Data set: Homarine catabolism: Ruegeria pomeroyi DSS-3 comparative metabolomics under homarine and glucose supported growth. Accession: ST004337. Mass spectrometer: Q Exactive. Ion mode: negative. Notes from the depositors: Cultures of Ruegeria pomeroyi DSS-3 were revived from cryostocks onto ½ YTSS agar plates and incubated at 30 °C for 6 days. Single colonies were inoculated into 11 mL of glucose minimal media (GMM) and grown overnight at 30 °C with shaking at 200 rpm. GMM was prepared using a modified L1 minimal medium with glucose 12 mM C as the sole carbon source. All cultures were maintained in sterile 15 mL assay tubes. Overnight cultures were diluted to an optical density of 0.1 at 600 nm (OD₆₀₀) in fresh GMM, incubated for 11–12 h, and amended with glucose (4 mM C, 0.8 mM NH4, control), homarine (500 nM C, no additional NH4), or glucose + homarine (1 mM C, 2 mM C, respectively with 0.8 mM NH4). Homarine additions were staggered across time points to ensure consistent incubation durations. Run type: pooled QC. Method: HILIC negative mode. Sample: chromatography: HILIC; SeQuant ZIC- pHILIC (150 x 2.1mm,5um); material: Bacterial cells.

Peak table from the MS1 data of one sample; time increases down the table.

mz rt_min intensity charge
325.125 11.03 7.7e4 -
378.994 11.03 6.2e4 -
146.058 11.03 5.3e4 -
72.992 11.03 4.8e4 -
229.044 11.03 4.3e4 -
167.043 11.04 3.2e5 -
63.999 11.04 8.0e4 -
88.039 11.04 7.7e4 -
273.008 11.04 4.3e4 -
313.113 11.06 2.8e5 -
341.009 11.06 1.2e5 -
207.036 11.06 8.0e4 -
61.009 11.06 4.0e4 -
397.004 11.07 2.6e5 1
91.058 11.07 2.2e5 -
353.059 11.07 4.1e4 -
135.067 11.09 3.8e4 -
61.017 11.10 1.5e5 -
215.032 11.10 4.1e4 -
173.961 11.10 3.8e4 -
346.056 11.12 1.1e5 -
71.013 11.12 9.2e4 -
321.024 11.12 6.0e4 -
96.984 11.13 2.4e5 -
77.968 11.13 1.9e5 -
161.045 11.13 9.7e4 -
87.008 11.13 6.1e4 -
156.943 11.15 2.4e5 -
143.034 11.15 4.3e4 -
132.867 11.16 6.2e4 -
179.056 11.16 5.9e4 -
129.055 11.16 4.7e4 -
122.966 11.16 3.6e4 -
352.044 11.18 9.3e4 -
92.024 11.20 2.5e5 -
163.062 11.20 2.1e5 -
107.024 11.20 1.5e5 -
108.019 11.20 1.2e5 -
202.073 11.20 9.0e4 -
173.082 11.20 8.7e4 -
108.055 11.20 8.0e4 -
165.077 11.20 6.6e4 -
160.051 11.20 4.3e4 -
61.017 11.21 2.2e5 -
66.008 11.21 9.0e4 -
90.009 11.21 7.3e4 -
332.884 11.21 4.6e4 -
123.844 11.23 4.1e4 -
662.102 11.24 2.2e5 1
113.023 11.24 7.4e4 -
336.898 11.24 5.1e4 -
540.054 11.24 4.9e4 -
82.048 11.26 4.7e4 -
341.993 11.28 8.7e4 -
475.966 11.31 8.6e4 -
123.799 11.31 3.9e4 -
77.968 11.34 1.9e5 -
157.011 11.34 5.2e4 -
115.006 11.34 4.6e4 -
208.020 11.35 6.4e4 -
321.012 11.37 1.8e5 -
129.091 11.37 7.7e4 -
72.008 11.37 5.2e4 -
239.140 11.38 6.6e4 -
533.010 11.38 5.9e4 -
226.906 11.40 7.4e4 -
322.007 11.41 8.3e4 -
61.017 11.43 1.9e5 -
100.039 11.43 1.2e5 -
132.867 11.43 7.6e4 -
92.024 11.45 3.2e5 -
68.013 11.45 2.7e5 -
82.040 11.45 2.5e5 -
163.062 11.45 2.4e5 -
136.051 11.45 2.3e5 -
110.035 11.45 1.9e5 -
124.051 11.45 1.8e5 -
65.997 11.45 1.8e5 -
122.035 11.45 1.7e5 -
121.040 11.45 1.5e5 -
107.024 11.45 1.4e5 -
93.008 11.45 1.4e5 -
111.055 11.45 1.3e5 -
149.046 11.45 1.0e5 -
111.019 11.45 9.2e4 -
177.077 11.46 1.1e5 -
181.013 11.46 1.0e5 -
141.000 11.46 8.6e4 -
140.985 11.46 6.9e4 -
61.017 11.48 3.0e5 -
93.033 11.48 1.9e5 -
104.034 11.48 8.2e4 -
115.006 11.48 5.4e4 -
91.021 11.49 1.6e5 -
331.055 11.49 1.4e5 -
226.904 11.49 8.7e4 -
379.978 11.49 7.4e4 -
487.363 11.49 7.1e4 -
115.002 11.51 5.3e4 -
484.116 11.52 1.1e5 -
